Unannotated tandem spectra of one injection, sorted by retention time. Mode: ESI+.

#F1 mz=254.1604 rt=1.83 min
> 127.0392 / 293
> 145.0498 / 750
> 163.0604 / 999

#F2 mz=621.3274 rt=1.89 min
> 116.0708 / 43
> 126.0551 / 74
> 195.1131 / 109
> 213.1237 / 549
> 310.1766 / 371
> 407.2296 / 999
> 408.2329 / 130

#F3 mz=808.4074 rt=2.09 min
> 159.0768 / 411
> 171.0766 / 397
> 173.0925 / 440
> 219.1343 / 388
> 224.1037 / 293
> 230.1140 / 533
> 242.1139 / 776
> 260.1245 / 641
> 295.1405 / 475
> 311.1354 / 257
> 313.1512 / 784
> 325.1512 / 246
> 329.1464 / 354
> 331.1613 / 517
> 343.1621 / 406
> 366.1773 / 357
> 382.1726 / 712
> 384.1885 / 443
> 394.1730 / 289
> 400.1840 / 385
> 402.1991 / 238
> 412.1837 / 496
> 418.1940 / 261
> 430.1939 / 304
> 448.2408 / 365
> 453.2099 / 349
> 465.2103 / 551
> 466.1901 / 247
> 483.2205 / 899
> 501.2315 / 574
> 536.2468 / 525
> 554.2581 / 999
> 572.2685 / 829
> 590.2790 / 297
> 641.2897 / 380
> 808.4048 / 384

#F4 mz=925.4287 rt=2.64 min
> 155.0820 / 49
> 186.0879 / 52
> 197.1289 / 47
> 225.1238 / 84
> 240.0984 / 116
> 258.1091 / 106
> 288.1195 / 302
> 298.1041 / 116
> 315.1304 / 148
> 354.1661 / 86
> 464.2144 / 42
> 482.2253 / 191
> 521.2369 / 51
> 522.2211 / 63
> 539.2469 / 999
> 540.2497 / 107

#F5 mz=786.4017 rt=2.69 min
> 116.0708 / 182
> 129.1024 / 44
> 159.0770 / 46
> 171.0766 / 49
> 187.1081 / 196
> 230.1139 / 74
> 240.0982 / 50
> 254.1503 / 113
> 258.1087 / 75
> 311.1349 / 56
> 325.1875 / 60
> 329.1463 / 132
> 341.2192 / 52
> 351.2036 / 156
> 355.1623 / 45
> 369.2141 / 999
> 370.2175 / 105
> 382.1734 / 110
> 397.2097 / 45
> 400.1834 / 70
> 440.2511 / 193
> 483.2580 / 50
> 511.2514 / 44
> 511.2885 / 57
> 598.3205 / 197
> 786.4057 / 46

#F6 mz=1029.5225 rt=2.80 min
> 116.0708 / 109
> 173.0923 / 92
> 187.1082 / 161
> 226.1193 / 175
> 242.1140 / 156
> 254.1501 / 96
> 260.1243 / 94
> 295.1407 / 148
> 313.1511 / 188
> 325.1878 / 99
> 329.1455 / 96
> 331.1623 / 132
> 351.2028 / 92
> 366.1781 / 212
> 369.2140 / 999
> 382.1731 / 137
> 384.1883 / 188
> 388.1833 / 132
> 400.1834 / 129
> 440.2508 / 266
> 453.2107 / 91
> 455.2255 / 124
> 465.2099 / 101
> 471.2210 / 99
> 483.2205 / 149
> 511.2881 / 273
> 536.2474 / 159
> 554.2576 / 340
> 572.2686 / 225
> 598.3218 / 627
> 607.2845 / 171
> 625.2960 / 273
> 643.3057 / 316
> 661.3193 / 114
> 699.3687 / 187
> 1029.5232 / 323

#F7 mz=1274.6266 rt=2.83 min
> 116.0708 / 145
> 187.1080 / 149
> 230.1144 / 131
> 242.1139 / 134
> 260.1250 / 118
> 313.1525 / 107
> 331.1610 / 125
> 369.2138 / 999
> 382.1735 / 252
> 400.1841 / 161
> 418.1944 / 108
> 427.1949 / 100
> 440.2506 / 396
> 453.2102 / 205
> 471.2210 / 260
> 483.2201 / 211
> 489.2320 / 99
> 501.2307 / 121
> 511.2878 / 222
> 540.2415 / 185
> 558.2534 / 219
> 598.3210 / 778
> 641.2910 / 171
> 659.2995 / 122
> 699.3680 / 435
> 730.3351 / 124
> 746.3270 / 105
> 764.3406 / 114
> 781.3467 / 113
> 786.3976 / 125
> 799.3579 / 226
> 817.3719 / 115
> 870.3961 / 244
> 888.4056 / 113
> 958.4819 / 128
> 1274.6080 / 158

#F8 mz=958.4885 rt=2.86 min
> 116.0707 / 179
> 173.0923 / 138
> 187.1083 / 161
> 224.1033 / 87
> 229.1546 / 82
> 230.1138 / 110
> 242.1138 / 130
> 254.1504 / 94
> 295.1403 / 157
> 313.1512 / 208
> 329.1459 / 94
> 331.1617 / 107
> 351.2029 / 82
> 366.1778 / 103
> 369.2138 / 999
> 370.2169 / 104
> 382.1737 / 151
> 384.1885 / 118
> 395.1564 / 79
> 400.1827 / 95
> 412.1836 / 96
> 440.2515 / 218
> 465.2102 / 172
> 466.1945 / 95
> 483.2221 / 258
> 501.2328 / 179
> 511.2869 / 240
> 536.2466 / 200
> 554.2582 / 301
> 572.2683 / 269
> 590.2782 / 92
> 598.3202 / 473
> 599.3234 / 82
> 699.3693 / 127
> 843.4212 / 99
> 958.4854 / 346

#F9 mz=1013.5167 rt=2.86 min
> 171.1132 / 246
> 181.0973 / 362
> 199.1080 / 355
> 209.0922 / 179
> 231.0978 / 102
> 238.1190 / 113
> 240.1708 / 71
> 292.1299 / 63
> 294.1816 / 337
> 309.1562 / 635
> 312.1920 / 196
> 337.1511 / 999
> 395.2295 / 288
> 406.2095 / 65
> 413.2399 / 331
> 422.2406 / 72
> 423.2243 / 70
> 489.2468 / 76
> 491.2258 / 116
> 506.2628 / 64
> 507.2579 / 75
> 517.2413 / 715
> 518.2461 / 78
> 524.2731 / 124
> 535.2517 / 323
> 542.2827 / 189
> 630.3254 / 319
> 638.3521 / 87
> 641.3512 / 109
> 648.3391 / 130
> 659.3622 / 543
> 660.3658 / 109
> 666.3435 / 121
> 767.3917 / 61
> 884.4706 / 60
> 1013.5135 / 84

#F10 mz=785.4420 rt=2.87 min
> 171.1131 / 68
> 186.1241 / 144
> 199.1081 / 337
> 212.1033 / 302
> 214.1189 / 178
> 227.1760 / 51
> 229.1300 / 48
> 261.1452 / 67
> 283.1772 / 62
> 295.1408 / 81
> 311.1720 / 439
> 312.1760 / 45
> 313.1511 / 306
> 327.2032 / 108
> 367.1985 / 47
> 384.2251 / 506
> 394.2089 / 145
> 395.1923 / 93
> 396.2619 / 55
> 412.2199 / 999
> 413.2230 / 115
> 424.2566 / 168
> 480.2826 / 78
> 490.2670 / 55
> 497.3093 / 207
> 507.2934 / 213
> 508.2719 / 44
> 525.3041 / 385
> 526.3070 / 61
> 537.3403 / 43
> 620.3777 / 103
> 638.3884 / 82
> 785.4457 / 57

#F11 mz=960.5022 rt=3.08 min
> 143.1181 / 629
> 171.1131 / 647
> 243.1341 / 354
> 258.1455 / 357
> 297.1566 / 478
> 300.1555 / 354
> 301.1873 / 399
> 311.1717 / 480
> 329.1825 / 691
> 341.1832 / 342
> 351.1672 / 323
> 368.1930 / 523
> 368.2183 / 412
> 369.1770 / 467
> 387.1877 / 406
> 398.2040 / 370
> 423.1878 / 598
> 426.1988 / 688
> 444.2097 / 547
> 455.2241 / 502
> 455.2513 / 526
> 512.2724 / 352
> 529.2994 / 598
> 539.2829 / 656
> 549.2299 / 453
> 557.2950 / 473
> 566.2578 / 999
> 568.3094 / 374
> 584.2674 / 653
> 626.3157 / 598
> 697.3524 / 681
> 715.3657 / 321
> 736.3642 / 333
> 754.3740 / 610
> 772.3831 / 469
> 867.4569 / 458

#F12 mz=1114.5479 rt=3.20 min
> 199.1079 / 162
> 227.1031 / 274
> 247.1116 / 303
> 300.1560 / 109
> 342.1303 / 999
> 359.1563 / 135
> 371.1934 / 141
> 425.1668 / 131
> 427.2195 / 319
> 443.1782 / 498
> 455.2147 / 542
> 470.2616 / 102
> 496.2051 / 151
> 498.2570 / 167
> 526.2523 / 389
> 528.2670 / 157
> 538.2501 / 176
> 556.2622 / 233
> 567.2425 / 144
> 597.2888 / 307
> 609.2897 / 307
> 627.2996 / 346
> 653.3149 / 118
> 670.3411 / 112
> 680.3259 / 569
> 681.3339 / 159
> 696.3582 / 290
> 698.3373 / 455
> 751.3609 / 302
> 752.3813 / 132
> 767.3922 / 109
> 769.3736 / 149
> 779.3934 / 322
> 797.4056 / 268
> 850.4321 / 375
> 868.4442 / 167

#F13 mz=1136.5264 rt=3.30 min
> 155.0819 / 96
> 186.1242 / 60
> 201.1237 / 96
> 214.1187 / 44
> 256.1297 / 67
> 284.1245 / 710
> 300.1560 / 46
> 301.1512 / 49
> 312.1558 / 120
> 330.1668 / 53
> 369.2139 / 285
> 383.1942 / 51
> 397.2089 / 709
> 398.2126 / 52
> 429.2345 / 97
> 449.2044 / 51
> 468.2825 / 154
> 478.2667 / 56
> 480.2109 / 45
> 496.2775 / 420
> 497.2416 / 50
> 497.2766 / 52
> 527.2122 / 53
> 542.3189 / 53
> 582.3264 / 48
> 593.2924 / 67
> 610.3206 / 120
> 625.3204 / 137
> 681.3945 / 48
> 694.3428 / 57
> 709.3896 / 100
> 807.4262 / 106
> 825.4366 / 999
> 826.4388 / 209
> 923.4130 / 195
> 924.4149 / 63

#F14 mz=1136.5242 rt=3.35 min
> 155.0818 / 107
> 186.1238 / 67
> 187.0715 / 45
> 201.1233 / 129
> 214.1185 / 50
> 243.1343 / 62
> 284.1246 / 715
> 300.1557 / 50
> 312.1559 / 117
> 330.1663 / 70
> 342.2035 / 47
> 343.1623 / 45
> 351.2027 / 41
> 369.2137 / 290
> 395.1566 / 43
> 397.2087 / 803
> 398.2109 / 56
> 428.1430 / 60
> 429.2355 / 167
> 468.2825 / 193
> 478.2662 / 103
> 480.2108 / 51
> 494.2250 / 42
> 496.2780 / 450
> 497.2795 / 44
> 527.2122 / 76
> 593.2931 / 66
> 610.3211 / 151
> 625.3203 / 207
> 709.3892 / 59
> 807.4236 / 78
> 825.3583 / 50
> 825.4363 / 999
> 826.4397 / 215
> 923.4137 / 230

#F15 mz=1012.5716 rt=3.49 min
> 116.0707 / 98
> 133.0609 / 130
> 183.1495 / 298
> 211.1445 / 684
> 213.1604 / 105
> 316.1518 / 100
> 324.2285 / 999
> 326.1719 / 224
> 355.2347 / 117
> 374.2044 / 185
> 384.2135 / 120
> 395.3010 / 107
> 409.3185 / 218
> 413.2045 / 154
> 423.2979 / 191
> 429.2351 / 162
> 437.3130 / 487
> 439.2546 / 217
> 487.2877 / 112
> 498.2943 / 124
> 526.2885 / 315
> 536.3808 / 158
> 540.3029 / 258
> 552.3394 / 118
> 565.3700 / 145
> 621.3618 / 158
> 635.3760 / 130
> 639.3727 / 497
> 640.3763 / 123
> 653.3881 / 302
> 680.3983 / 96
> 697.4238 / 130
> 734.4438 / 129
> 752.4554 / 441
> 781.4470 / 123
> 809.4760 / 189

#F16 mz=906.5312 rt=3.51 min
> 183.1495 / 375
> 195.1133 / 131
> 211.1444 / 405
> 213.1233 / 69
> 227.1030 / 262
> 229.1553 / 183
> 243.1341 / 63
> 286.1766 / 120
> 308.1970 / 77
> 324.1559 / 661
> 340.1871 / 216
> 341.1823 / 156
> 409.2454 / 253
> 411.2242 / 96
> 437.2403 / 999
> 438.2430 / 81
> 440.2527 / 66
> 468.2460 / 82
> 470.2972 / 92
> 508.2773 / 337
> 522.3297 / 330
> 550.3247 / 563
> 551.3282 / 115
> 565.2996 / 148
> 593.3670 / 393
> 621.3619 / 644
> 622.3658 / 112
> 650.3882 / 310
> 651.3922 / 114
> 678.3828 / 532
> 679.3893 / 140
> 696.3947 / 276
> 793.4468 / 653
> 794.4493 / 170
> 879.4269 / 99
> 906.5301 / 474

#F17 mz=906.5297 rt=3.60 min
> 110.0715 / 75
> 169.0976 / 90
> 183.1495 / 352
> 195.1129 / 117
> 211.1444 / 390
> 213.1238 / 75
> 215.1397 / 79
> 227.1032 / 236
> 229.1549 / 234
> 286.1765 / 100
> 324.1558 / 569
> 340.1877 / 241
> 341.1823 / 98
> 409.2454 / 287
> 411.2246 / 161
> 426.1988 / 78
> 437.2401 / 999
> 438.2421 / 94
> 444.2107 / 78
> 470.2977 / 96
> 508.2773 / 416
> 522.3300 / 373
> 527.2502 / 83
> 550.3242 / 517
> 551.3268 / 75
> 565.2998 / 271
> 593.3666 / 359
> 621.3620 / 671
> 622.3652 / 119
> 650.3885 / 458
> 651.3914 / 79
> 678.3835 / 474
> 696.3950 / 184
> 793.4467 / 583
> 794.4470 / 122
> 906.5307 / 477

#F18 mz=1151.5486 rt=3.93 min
> 120.0810 / 620
> 201.1236 / 270
> 203.0666 / 129
> 217.0977 / 201
> 219.1495 / 784
> 229.1189 / 494
> 231.0624 / 210
> 247.1447 / 470
> 261.1604 / 184
> 287.2125 / 130
> 315.2072 / 165
> 316.1507 / 180
> 326.1354 / 96
> 330.1306 / 328
> 344.1459 / 999
> 362.1717 / 387
> 376.1876 / 298
> 441.1632 / 244
> 443.2145 / 130
> 457.2296 / 194
> 459.1720 / 887
> 477.1991 / 723
> 491.2140 / 334
> 544.2698 / 111
> 545.2619 / 281
> 558.2411 / 195
> 562.2877 / 351
> 572.2628 / 245
> 590.2814 / 208
> 592.2250 / 106
> 606.2405 / 138
> 687.2976 / 166
> 705.3102 / 647
> 719.3254 / 158
> 773.3708 / 127
> 818.3915 / 99

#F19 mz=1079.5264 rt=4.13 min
> 166.0866 / 91
> 186.1240 / 448
> 199.1806 / 116
> 214.1189 / 619
> 215.1033 / 102
> 227.1758 / 127
> 228.1347 / 130
> 243.1344 / 340
> 245.0772 / 550
> 267.1344 / 132
> 282.1815 / 179
> 329.1460 / 290
> 340.1506 / 103
> 344.1457 / 156
> 356.2185 / 110
> 357.1776 / 96
> 358.1614 / 999
> 412.2083 / 89
> 430.1943 / 139
> 439.2193 / 100
> 440.1783 / 105
> 441.1625 / 197
> 457.2297 / 103
> 458.1888 / 909
> 471.2455 / 190
> 472.2042 / 175
> 508.2413 / 94
> 526.2516 / 322
> 536.2352 / 139
> 543.2783 / 210
> 553.2625 / 92
> 554.2459 / 218
> 571.2731 / 582
> 639.3344 / 128
> 667.3322 / 145
> 684.3577 / 295

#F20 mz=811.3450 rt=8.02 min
> 399.0521 / 689
> 400.0551 / 64
> 427.0469 / 147
> 445.0575 / 999
> 446.0601 / 89
> 455.1144 / 83
> 501.1196 / 85
> 515.1343 / 40
> 811.3461 / 280

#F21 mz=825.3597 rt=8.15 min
> 311.2328 / 44
> 353.0460 / 43
> 413.0673 / 110
> 459.0732 / 152
> 469.1302 / 901
> 470.1328 / 119
> 471.1458 / 72
> 497.1247 / 120
> 515.1356 / 999
> 516.1388 / 152
> 565.5197 / 41
> 680.2869 / 44
> 825.3612 / 371

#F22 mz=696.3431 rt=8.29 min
> 525.1808 / 315
> 581.2438 / 999
> 582.2471 / 183
> 637.3063 / 290
> 638.3098 / 61

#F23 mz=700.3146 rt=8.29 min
> 659.2885 / 999
> 660.2917 / 210
> 700.3150 / 148

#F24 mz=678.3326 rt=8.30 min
> 393.0866 / 50
> 525.1807 / 380
> 526.1840 / 60
> 581.2435 / 999
> 582.2469 / 197
> 637.3062 / 190
> 638.3096 / 45

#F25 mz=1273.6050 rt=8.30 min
> 525.1805 / 276
> 581.2436 / 999
> 582.2476 / 79
> 637.3064 / 280

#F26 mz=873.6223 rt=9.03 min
> 441.2983 / 867
> 442.3015 / 124
> 455.3139 / 999
> 456.3174 / 122

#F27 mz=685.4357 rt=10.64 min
> 123.0417 / 187
> 137.0573 / 103
> 159.8584 / 45
> 165.1229 / 40
> 181.0836 / 69
> 195.0991 / 56
> 197.0784 / 52
> 209.0786 / 93
> 223.0948 / 58
> 237.1098 / 73
> 255.1208 / 36
> 265.1048 / 35
> 267.1209 / 45
> 267.2287 / 37
> 273.7971 / 41
> 290.9749 / 37
> 317.2670 / 37
> 324.9801 / 41
> 523.2324 / 35
> 685.4349 / 999

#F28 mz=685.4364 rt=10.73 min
> 120.9663 / 51
> 123.0417 / 81
> 131.0444 / 14
> 132.9873 / 13
> 133.9745 / 11
> 137.0576 / 50
> 163.0730 / 17
> 164.0088 / 101
> 165.0524 / 13
> 179.0683 / 21
> 179.1047 / 12
> 181.0836 / 35
> 193.0840 / 19
> 195.0995 / 25
> 197.0784 / 26
> 209.0785 / 32
> 223.0946 / 23
> 226.9517 / 74
> 235.1306 / 19
> 237.1095 / 28
> 240.9676 / 24
> 253.1054 / 16
> 255.1205 / 15
> 267.1201 / 30
> 295.1162 / 13
> 311.1470 / 20
> 323.1466 / 12
> 329.1575 / 21
> 341.1567 / 13
> 381.1896 / 13
> 523.4721 / 61
> 545.4551 / 96
> 573.4909 / 12
> 602.5505 / 11
> 643.4299 / 19
> 685.4360 / 999

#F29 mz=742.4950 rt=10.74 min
> 120.9663 / 194
> 123.0418 / 89
> 137.0576 / 65
> 158.9644 / 44
> 164.0087 / 326
> 226.9518 / 101
> 331.2615 / 227
> 345.2772 / 69
> 427.2226 / 158
> 579.4968 / 160
> 579.5411 / 84
> 580.5029 / 42
> 587.4655 / 59
> 601.4799 / 593
> 601.5182 / 74
> 602.4833 / 150
> 619.4896 / 51
> 685.4442 / 118
> 699.4584 / 999
> 700.4625 / 197
> 742.4993 / 154

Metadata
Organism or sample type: Streptomyces sp.
MS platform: Q Exactive
Preparation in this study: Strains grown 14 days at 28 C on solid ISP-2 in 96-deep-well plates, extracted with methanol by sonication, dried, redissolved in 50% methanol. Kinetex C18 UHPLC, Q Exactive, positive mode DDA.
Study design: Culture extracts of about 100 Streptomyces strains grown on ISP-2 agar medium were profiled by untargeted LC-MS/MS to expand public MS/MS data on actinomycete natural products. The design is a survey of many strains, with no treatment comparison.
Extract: methanol
Method: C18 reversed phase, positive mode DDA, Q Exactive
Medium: ISP-2 agar
Time: 14 days
Material: culture extract
Data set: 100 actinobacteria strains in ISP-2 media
